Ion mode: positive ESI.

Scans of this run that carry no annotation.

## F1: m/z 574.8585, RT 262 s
89.0603 68
93.0686 45
109.0994 61
133.0842 58
149.1312 45
177.1161 56
199.1333 100
233.0715 43
239.1647 61
277.2177 78
339.2533 63
572.2595 48
572.3075 48
573.3060 61

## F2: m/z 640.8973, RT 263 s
133.0854 52
171.1071 37
199.1310 78
239.1641 37
261.0384 41
277.2142 59
321.2319 40
544.3157 56
564.3253 100
564.8301 72
614.3738 57
614.8807 57
638.3505 57
639.3100 72

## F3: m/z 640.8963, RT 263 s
133.0901 49
199.1310 100
215.1263 48
239.1687 96
321.2452 40
339.2543 51
369.1698 37
544.3148 45
564.3445 38
581.3215 43
631.3632 49
637.3566 50
638.3553 42
639.3688 71

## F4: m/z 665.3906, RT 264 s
89.0608 11
189.1219 6
199.1321 6
201.1104 5
239.1610 11
393.1981 4
586.3396 7
586.8454 7
636.3920 7
662.3862 18
662.8830 19
663.3839 24
663.4426 5
665.3909 100

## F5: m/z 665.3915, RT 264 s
133.0818 6
135.1136 4
199.1334 8
215.1189 4
239.1638 4
321.2359 5
586.3461 6
636.3917 5
636.8836 4
662.3799 27
662.8854 19
663.3920 14
663.8571 5
665.3882 100

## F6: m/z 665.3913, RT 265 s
133.0831 5
177.1140 5
199.1304 10
233.0735 5
239.1626 5
277.2117 5
321.2423 5
339.2498 5
566.3281 9
636.3906 7
662.3790 24
662.8852 23
663.3958 12
665.3917 100

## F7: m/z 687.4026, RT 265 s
199.1317 16
215.1295 6
581.3047 5
608.8564 7
658.3831 7
658.9028 10
659.4010 6
675.3899 5
684.3953 31
684.8984 19
685.3462 7
685.3934 9
685.4243 8
687.4032 100

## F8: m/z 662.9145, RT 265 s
125.0915 24
134.0875 31
187.1301 28
199.1350 100
239.1652 54
277.2200 30
321.2304 29
566.3174 29
586.3428 53
659.3683 43
659.8596 30
660.3413 35
661.3300 48
661.4047 63

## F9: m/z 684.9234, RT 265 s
89.0598 99
133.0853 100
199.1363 83
225.0826 44
239.1648 59
323.1347 49
339.2579 48
588.3403 95
598.3423 49
608.3560 48
658.4048 50
681.3696 62
682.4365 80
683.3607 77

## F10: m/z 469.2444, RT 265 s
107.0843 43
121.1168 45
125.0935 51
151.1096 36
169.1218 49
189.1103 70
194.1159 36
195.1090 44
247.0158 54
327.1899 37
453.3405 71
466.2574 100
467.2551 48
467.3004 78

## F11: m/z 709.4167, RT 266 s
133.0863 13
177.1114 6
184.0706 5
199.1319 6
215.1255 6
239.1631 8
610.3575 6
630.3732 9
630.8726 8
706.4022 25
706.9312 24
707.4027 17
707.4359 14
709.4180 100

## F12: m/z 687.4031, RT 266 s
199.1286 13
225.1071 5
227.1299 6
239.1627 7
277.0955 5
277.2156 7
321.2417 10
588.3368 10
658.3898 5
684.3940 28
684.8958 12
685.3687 17
685.4001 16
687.4052 100

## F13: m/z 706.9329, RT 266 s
133.0840 86
177.1113 49
199.1351 68
239.1619 66
240.1564 50
277.2108 49
321.2440 48
610.3622 100
630.3711 48
680.9216 49
703.4245 56
704.3932 72
705.3785 97
705.4125 78

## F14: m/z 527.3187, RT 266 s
121.1015 6
123.0778 6
127.0760 8
139.1116 6
187.1371 8
229.0761 7
245.1324 7
245.1563 7
371.2041 6
507.9321 6
525.2631 12
525.2957 13
525.3392 10
527.3190 100

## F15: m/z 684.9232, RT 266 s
89.0598 88
199.0998 42
199.1328 64
215.1269 77
239.1661 42
321.2494 64
399.2373 39
566.3283 36
681.3377 49
681.3777 43
681.8857 45
682.4420 38
683.3909 71
684.9225 100

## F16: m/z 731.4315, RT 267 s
95.0831 10
199.1294 23
239.1649 24
277.2174 17
339.2400 9
632.3627 9
702.4271 12
702.9379 15
714.3422 10
728.4151 39
728.9194 35
728.9813 11
729.4158 49
731.4301 100

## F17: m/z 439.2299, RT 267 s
123.1263 5
156.0092 5
169.1207 5
195.1114 4
233.1404 8
245.0733 4
267.1162 5
293.1215 4
297.1318 6
396.1266 4
423.3219 4
437.2474 15
437.2826 8
439.2293 100

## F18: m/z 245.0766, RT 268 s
95.0498 9
131.0316 10
155.0031 9
159.1173 16
180.0951 10
191.0660 8
201.0987 10
203.0181 9
208.0896 11
218.1108 9
220.1428 11
221.0665 9
228.9530 10
245.0804 100

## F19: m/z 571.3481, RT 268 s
215.1254 11
221.1588 6
227.1413 9
259.1543 7
415.2215 6
475.2855 8
537.3367 7
555.2858 9
555.3518 7
558.3088 7
564.3208 7
568.2996 6
569.3136 16
571.3428 100

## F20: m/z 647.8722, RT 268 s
89.0615 31
133.0885 34
201.1114 52
207.0517 29
215.1260 100
261.0331 27
337.0858 28
387.2333 32
611.3192 30
644.3249 37
644.3670 52
645.2999 40
645.3459 68
646.3496 41

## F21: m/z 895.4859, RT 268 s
215.1253 5
253.1291 3
259.1529 3
263.0799 2
351.1483 3
353.2706 3
419.2325 3
519.2051 2
543.0686 3
623.0435 3
891.5391 4
893.4278 4
893.5201 8
895.4875 100

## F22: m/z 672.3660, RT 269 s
133.0850 18
201.1097 25
215.1273 53
227.1283 10
259.1534 13
266.1403 8
307.1875 8
652.8792 8
653.4132 8
669.3594 16
669.8732 11
670.3737 14
670.4333 9
672.3630 100

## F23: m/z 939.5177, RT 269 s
215.1273 9
216.1301 5
233.0597 4
325.0913 4
351.1697 4
425.1574 4
437.1917 4
541.2521 3
849.4489 3
936.5001 3
937.4478 4
937.5243 8
937.5732 8
939.5167 100

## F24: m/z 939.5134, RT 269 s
201.1255 3
215.1230 5
234.1349 3
259.1512 3
399.2132 2
751.4175 3
793.2921 2
935.5034 3
935.5568 5
935.5950 4
936.5605 3
937.5446 6
937.9939 3
939.5118 100

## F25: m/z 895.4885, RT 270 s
133.0879 4
184.0704 3
456.2063 3
498.2032 3
545.2144 3
599.3245 3
640.3597 3
707.3756 3
749.2913 3
891.5213 4
892.4516 4
892.5278 4
893.4823 6
895.4849 100

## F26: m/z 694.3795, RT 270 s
178.0886 17
199.1347 14
201.1105 32
215.1282 73
354.1669 17
386.2492 12
397.1455 14
641.4058 13
676.3239 14
691.3740 65
691.8758 33
692.3875 56
692.8400 12
694.3762 100

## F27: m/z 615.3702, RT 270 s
149.0969 8
153.0836 8
173.0951 9
191.1027 8
216.1274 13
227.1206 9
597.4078 12
608.3994 9
612.2695 8
612.3079 26
612.8683 8
613.3263 32
613.8282 14
615.3663 100

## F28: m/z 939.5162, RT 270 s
185.0350 3
215.1270 6
249.0391 3
303.1783 4
347.2193 3
439.0804 3
752.4110 3
935.4698 3
935.5491 5
936.4998 4
936.5488 3
937.5096 3
937.5449 4
939.5128 100

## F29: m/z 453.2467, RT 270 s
127.0790 9
149.0959 8
156.0085 7
163.1135 10
171.1309 7
191.1111 9
209.1192 10
227.1304 18
245.0656 8
265.1384 10
285.0191 7
419.2511 7
451.2634 38
453.2474 100

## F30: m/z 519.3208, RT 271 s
83.0869 21
115.0760 18
155.1064 18
157.1233 24
215.1297 21
245.1351 45
277.1774 17
367.6576 18
373.2268 19
387.2394 28
457.0460 17
501.3128 21
503.3412 16
517.3120 100

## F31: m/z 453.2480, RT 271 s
135.1144 10
155.1047 6
161.0964 6
195.1012 5
227.1316 10
245.0736 5
335.1872 7
353.6623 5
409.1895 7
421.2786 6
437.1554 5
451.1672 6
451.2614 16
453.2454 100

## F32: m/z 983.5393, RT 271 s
129.0591 2
215.1259 6
260.1523 2
269.1708 2
303.1774 2
329.0833 2
559.2862 2
795.4465 3
963.5253 2
979.5233 2
979.5774 7
980.5595 3
981.5206 3
983.5436 100

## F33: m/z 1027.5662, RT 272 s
135.1185 2
215.1241 8
273.1139 2
348.2069 2
519.3243 2
610.2762 2
657.8704 2
839.4615 3
1023.6141 9
1024.5109 2
1024.6058 4
1025.4160 3
1025.6095 5
1027.5669 100

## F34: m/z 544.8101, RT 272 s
89.0575 23
125.0951 37
133.0868 37
163.1112 23
171.1032 35
175.1142 22
189.1127 32
199.1348 31
211.1306 20
215.1243 100
277.0963 34
471.3470 28
475.2781 20
489.3578 24

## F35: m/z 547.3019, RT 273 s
89.0584 25
121.0767 21
125.0944 22
169.1236 13
177.1082 19
189.1120 18
199.1287 14
215.0972 15
215.1264 100
216.1290 22
259.1472 18
544.2774 21
544.7810 21
545.3035 28

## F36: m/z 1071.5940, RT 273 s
99.0407 2
215.1300 10
216.1314 2
228.1065 3
563.3550 2
610.2617 2
839.4660 2
883.4934 2
1067.5959 4
1067.6521 4
1068.6200 6
1069.6234 3
1069.6783 3
1071.5900 100

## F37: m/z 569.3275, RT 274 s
97.0997 14
125.0916 9
133.0829 14
135.0791 11
171.0999 11
177.0517 9
189.1137 16
215.1273 100
216.1282 13
566.2975 23
566.3759 30
566.7969 13
567.3279 23
567.3715 15

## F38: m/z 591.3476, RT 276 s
89.0585 29
125.0967 19
133.0839 16
171.1026 22
177.1151 23
189.1099 16
197.1137 16
215.1266 100
245.1364 23
259.1530 15
347.2095 16
588.3012 20
588.8223 18
589.3327 57

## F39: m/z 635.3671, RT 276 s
89.0581 8
97.0985 6
133.0829 9
189.1096 8
197.1142 9
199.1314 7
215.1269 100
303.1790 10
601.2543 6
615.3345 12
632.3370 17
632.8523 20
633.3599 35
633.8528 9

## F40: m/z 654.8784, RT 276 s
89.0583 12
133.0844 14
189.1111 10
215.1272 100
216.1281 9
259.1421 10
563.3268 12
637.3539 8
637.8639 10
651.3251 9
651.3813 13
653.3242 10
653.3765 12
654.8722 34

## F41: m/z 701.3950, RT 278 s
133.0870 17
151.1107 13
171.0972 12
189.0369 10
211.0926 10
215.1283 100
216.1293 24
259.1568 12
313.1686 10
536.3405 10
683.9008 12
698.3721 19
698.9055 39
699.3752 26

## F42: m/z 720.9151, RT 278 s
121.0722 10
125.0942 14
133.0898 11
197.1161 12
215.1262 100
241.1487 8
259.1494 13
297.1672 8
303.1762 17
381.1312 9
683.3867 9
717.3547 12
717.4185 13
719.3499 10

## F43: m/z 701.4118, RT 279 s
163.1139 26
171.0922 15
215.1269 100
227.1265 22
259.1591 34
261.0412 18
335.2080 15
461.2622 16
697.8796 18
698.4004 30
698.9030 65
699.3363 41
699.4036 74
699.8859 17

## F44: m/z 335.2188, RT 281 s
99.0937 5
161.9987 5
181.1303 6
189.1242 8
224.1032 6
271.2047 13
289.2246 7
291.1655 7
308.0065 6
312.2027 5
319.2274 6
333.1594 8
333.2016 6
335.2198 100

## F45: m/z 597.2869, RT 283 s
89.0602 4
109.0964 4
125.0976 5
137.0908 4
199.1123 5
199.1284 5
211.0922 4
215.1283 7
410.1824 5
423.2040 7
437.2103 5
594.3372 14
595.3438 13
597.2900 100

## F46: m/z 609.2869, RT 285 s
187.1305 9
205.1190 10
249.0423 9
287.1250 8
351.2547 10
422.1786 10
563.2908 8
593.3518 10
600.3215 9
606.2933 13
606.3669 14
606.4055 11
607.3112 17
609.2834 100

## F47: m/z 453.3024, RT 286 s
83.0864 9
87.0489 8
89.0570 17
109.0966 9
135.1128 10
145.1014 8
171.1380 100
172.1303 8
202.1048 9
275.0658 9
309.1649 9
434.2321 9
450.3457 14
451.2563 19

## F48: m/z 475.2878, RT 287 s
87.0445 6
95.0849 8
125.0604 5
162.1001 5
171.1357 12
188.0687 5
242.0835 5
304.1561 5
441.3168 5
455.7659 5
473.1920 9
473.2465 12
473.2815 6
475.2893 100

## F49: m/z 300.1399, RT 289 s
83.0895 46
107.0478 45
125.0958 62
133.1018 49
156.9896 50
189.0642 45
217.1208 54
229.0856 68
243.1796 45
245.0690 100
258.2770 75
281.2167 53
287.1350 50
300.1402 47

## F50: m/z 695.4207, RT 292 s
81.0707 10
133.0859 12
167.1004 10
171.0994 9
223.1281 15
691.4421 10
691.8724 10
692.3674 22
692.4059 32
692.4896 12
692.9151 32
693.3826 59
693.8903 32
695.4147 100

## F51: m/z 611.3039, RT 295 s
89.0597 3
133.0866 7
211.0955 6
215.1252 3
227.1227 4
423.2023 6
424.1975 4
437.2154 6
577.3693 3
591.3531 3
608.3030 3
608.3546 3
609.3273 6
611.3052 100

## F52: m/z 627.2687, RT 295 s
89.0601 9
215.1295 11
216.1323 9
227.1275 18
245.0701 12
542.0114 14
609.3052 12
623.0363 11
624.0335 100
624.3078 16
625.0361 14
625.3116 16
625.3721 13
627.2704 38

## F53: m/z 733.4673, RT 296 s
229.1466 12
323.2523 13
417.2060 9
421.2858 10
435.2531 10
729.4272 9
729.9160 9
730.3734 9
730.4316 12
730.5330 12
730.8664 10
731.3886 25
731.4811 13
733.4692 100

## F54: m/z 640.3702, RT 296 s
127.1136 19
133.0832 17
147.1138 22
213.1194 21
215.1240 18
225.0136 20
227.1356 28
261.0406 26
339.2534 20
451.1644 35
455.1383 19
637.3283 28
637.3724 39
640.3689 100

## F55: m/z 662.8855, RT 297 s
89.0590 38
125.0981 20
145.0979 21
189.0900 19
191.1091 21
215.1232 49
227.1248 44
321.2395 18
369.1833 18
415.2254 18
659.3777 41
660.3947 23
661.3574 73
662.8843 100

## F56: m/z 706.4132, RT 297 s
121.1007 11
133.0993 9
177.1131 9
184.0711 9
199.1336 11
215.1271 22
227.1311 9
239.1641 13
277.2154 10
644.3693 9
693.4434 9
703.4282 29
704.3979 13
706.4100 100

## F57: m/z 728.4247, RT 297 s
89.0614 11
184.0732 9
199.1329 17
215.1266 23
321.2408 9
323.2589 10
649.8718 9
699.4308 10
725.4019 29
725.9094 11
726.3452 9
726.4067 23
726.4413 32
728.4232 100

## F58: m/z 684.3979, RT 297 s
125.0958 15
199.1323 16
215.1265 23
216.1307 10
239.1687 11
322.2454 11
681.3498 29
681.3889 23
681.8724 16
682.3352 12
682.3742 13
682.4241 10
682.8423 10
684.3982 100

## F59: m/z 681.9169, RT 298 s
89.0593 57
133.0802 47
151.1109 54
199.1365 73
215.1269 60
249.0392 42
323.2543 41
493.2393 40
648.3476 41
679.3607 99
679.4099 100
679.4594 52
680.3562 44
680.4061 70

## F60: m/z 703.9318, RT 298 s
101.0591 30
133.0842 56
199.1298 49
215.1272 100
233.0689 33
321.2481 43
644.3517 30
686.3793 28
700.4000 44
700.9151 43
701.3895 78
701.4173 75
701.9139 44
702.3942 34

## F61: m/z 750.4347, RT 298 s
197.1192 14
199.1208 10
215.1287 24
321.2386 15
336.1649 12
671.3849 16
733.4219 19
746.9227 10
747.3974 17
747.4324 17
747.4700 24
747.9623 35
748.4529 28
750.4348 100

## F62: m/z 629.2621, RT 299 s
215.1253 11
225.0196 16
227.1279 30
243.0311 21
261.0415 60
279.0519 11
299.0545 10
317.0671 19
387.2375 26
441.1599 13
469.1516 26
627.2701 19
627.3704 10
629.2614 100

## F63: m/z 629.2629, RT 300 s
189.1102 20
227.1271 42
243.0276 26
261.0396 64
299.0539 35
317.0708 19
387.2348 33
441.1510 21
593.2861 20
626.3592 31
627.2747 34
627.3339 38
627.3743 21
629.2657 100

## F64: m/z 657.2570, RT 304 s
225.0201 21
227.1271 79
243.0303 42
261.0421 98
262.0436 11
279.0503 12
299.0585 13
413.1224 33
469.1500 66
470.1520 34
471.1520 16
471.2568 12
641.3512 12
657.2579 100

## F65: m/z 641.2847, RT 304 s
215.1254 10
227.0594 15
227.1283 29
228.1340 8
245.0674 20
263.0797 19
285.0968 7
301.0957 9
453.1805 46
454.1833 14
471.1847 16
638.3551 11
639.3640 20
641.2850 100

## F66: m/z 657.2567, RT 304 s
225.0178 23
227.1263 65
243.0292 42
259.0473 8
261.0410 60
262.0427 9
317.0723 10
413.1264 21
469.1513 41
470.1569 9
471.1515 8
655.2568 9
655.3922 9
657.2581 100

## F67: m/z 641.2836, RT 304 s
155.1009 8
171.0970 8
227.0593 10
227.1272 30
245.0687 22
263.0806 18
335.2238 10
453.1788 47
471.1808 12
622.3730 9
638.3666 19
638.4137 14
639.3386 15
641.2869 100

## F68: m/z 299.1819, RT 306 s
95.0864 3
121.0977 3
160.0533 2
173.1294 3
243.2095 3
253.2219 2
263.2017 3
265.1459 3
279.2350 5
280.2335 3
281.2103 28
282.2182 6
283.2141 3
299.1826 100

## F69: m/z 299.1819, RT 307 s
107.0842 8
145.0962 5
163.0866 4
212.0690 4
230.0804 5
254.1796 4
261.2174 5
279.2341 23
280.2342 6
281.2125 24
283.2143 6
291.1268 6
297.2410 15
299.1833 100

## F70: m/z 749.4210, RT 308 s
165.1280 38
215.1235 97
237.1514 69
351.1349 50
365.2336 43
441.2473 42
673.9104 40
745.9437 83
746.4368 58
746.4749 47
746.9106 72
747.3872 94
747.4630 100
747.9175 56

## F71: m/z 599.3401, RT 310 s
125.0928 19
165.1275 23
227.1276 100
321.1644 18
323.2535 20
397.2118 29
415.2412 31
439.2280 23
581.3319 27
581.3635 23
596.3138 31
596.3522 21
597.2700 20
597.3473 61

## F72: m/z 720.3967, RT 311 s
125.0953 12
151.1108 11
189.1069 15
215.1241 30
239.1607 16
293.0640 14
367.1541 12
523.3000 13
624.2654 12
665.4019 12
700.3978 18
717.3983 30
718.4108 43
720.3928 100

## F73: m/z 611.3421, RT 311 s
89.0601 16
125.0977 13
215.1340 15
253.1409 12
399.2481 13
423.1912 12
435.2530 15
454.7411 12
575.3550 13
608.3197 17
608.3562 14
609.3538 88
609.8320 13
611.3415 100

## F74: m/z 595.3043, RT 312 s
133.0900 10
135.0950 7
145.0839 8
157.1225 7
165.0883 7
189.1128 8
199.1329 12
215.1278 16
239.1601 8
437.2208 9
581.3293 7
592.3540 9
593.3279 34
595.3123 100

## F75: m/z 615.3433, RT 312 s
121.1030 30
213.1155 36
215.1292 45
227.1304 56
253.1434 26
397.2136 37
507.2547 27
579.3096 41
599.2975 29
612.3647 92
612.8596 77
613.2183 27
613.2612 44
613.3580 100

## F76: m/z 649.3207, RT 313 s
89.0601 12
209.0920 9
275.2103 11
293.2068 12
337.1021 12
449.2360 9
461.2203 10
630.3657 10
645.4270 10
646.3752 17
646.4233 19
647.3529 29
647.4126 35
649.3207 100

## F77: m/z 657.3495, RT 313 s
133.0842 33
199.1327 35
205.0127 30
215.1239 33
219.1315 30
227.1255 33
451.2342 33
469.2433 66
622.3328 28
639.3407 37
642.4131 28
654.3929 53
654.8660 33
655.3622 100

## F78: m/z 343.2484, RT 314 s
99.0863 11
127.1082 13
151.1105 14
163.0749 16
169.1229 12
183.1009 9
247.1287 9
257.1346 9
282.1678 8
307.2212 8
325.2543 15
341.1786 12
341.2513 14
343.2491 100

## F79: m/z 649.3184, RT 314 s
89.0570 8
133.0885 16
199.1364 11
227.1153 9
245.0669 8
249.0405 8
249.1067 17
319.2285 8
365.1782 10
646.4255 23
647.3221 11
647.3652 19
647.4035 24
649.3199 100

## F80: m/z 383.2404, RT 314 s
172.0958 10
193.1206 15
230.0766 9
241.1902 10
285.0945 18
331.2055 11
333.2646 9
341.0589 11
341.2047 9
344.2060 9
365.2257 14
381.2290 20
381.2586 14
383.2421 100

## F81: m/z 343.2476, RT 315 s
125.0964 18
127.1124 30
134.9703 12
151.1139 12
155.1048 14
189.1063 13
253.2135 12
292.1550 13
305.2064 12
323.0912 11
323.2185 15
325.2212 12
328.3668 11
343.2498 100

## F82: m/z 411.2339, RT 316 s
127.1058 4
133.1043 5
165.1251 6
189.1681 4
193.1252 5
201.1467 5
247.0786 4
295.2353 5
323.1614 5
351.1449 5
407.1716 5
409.1951 7
409.2538 6
411.2365 100

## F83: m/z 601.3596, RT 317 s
171.1012 13
227.1253 38
228.1398 15
239.1285 13
275.1951 14
387.2426 14
415.2289 18
441.2400 14
565.3458 18
581.3193 14
583.3398 14
598.3292 15
599.3160 15
599.3716 100

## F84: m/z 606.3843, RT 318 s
125.0935 20
142.0846 46
154.0835 47
227.1274 24
277.0649 21
397.2423 22
408.3091 29
415.2303 25
426.3228 100
427.3319 22
444.3272 26
603.3339 75
603.3915 69
604.3615 41

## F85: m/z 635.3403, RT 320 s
153.0912 6
177.1057 7
189.1109 6
189.1282 9
199.1294 7
227.1291 6
249.1092 9
317.2164 6
338.1761 8
409.2143 6
632.3505 17
632.8765 11
633.3644 31
635.3390 100

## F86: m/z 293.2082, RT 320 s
95.0468 11
109.1066 8
125.0937 9
135.0743 8
136.1197 11
181.0573 7
196.9974 8
243.1090 8
245.0426 9
275.1901 8
276.1385 8
277.1759 10
277.2148 24
293.2104 100

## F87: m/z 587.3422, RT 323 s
125.0950 32
171.0981 32
189.1113 29
227.1280 75
397.2257 50
399.2375 49
415.2348 60
551.3140 28
558.0140 40
569.3313 100
570.3331 34
584.3295 47
585.3387 60
587.3508 74

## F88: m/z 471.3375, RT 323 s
83.0836 49
128.0675 42
133.1002 61
147.0782 50
155.1094 59
221.1320 46
233.1443 64
285.1928 41
309.2092 40
428.1979 39
435.3202 46
451.3109 58
453.3281 80
469.3152 100

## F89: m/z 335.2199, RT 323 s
83.0876 9
95.1132 9
110.1085 13
145.1049 9
201.1631 10
207.0660 8
231.1704 9
249.1141 9
269.0994 8
271.2024 14
299.0596 9
333.1675 12
333.2043 20
335.2179 100

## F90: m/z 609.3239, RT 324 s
89.0592 9
109.1008 6
153.1269 6
171.1331 5
211.1007 7
228.1349 6
329.6965 6
421.2153 14
425.3337 6
437.2124 6
598.3413 8
606.3211 6
607.3303 10
609.3265 100

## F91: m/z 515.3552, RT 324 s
89.0575 4
123.1140 3
129.0662 4
133.0857 5
184.0715 6
195.1354 3
293.2133 3
327.1834 3
371.2037 3
501.2901 4
506.9865 5
512.3074 6
513.3403 18
515.3549 100
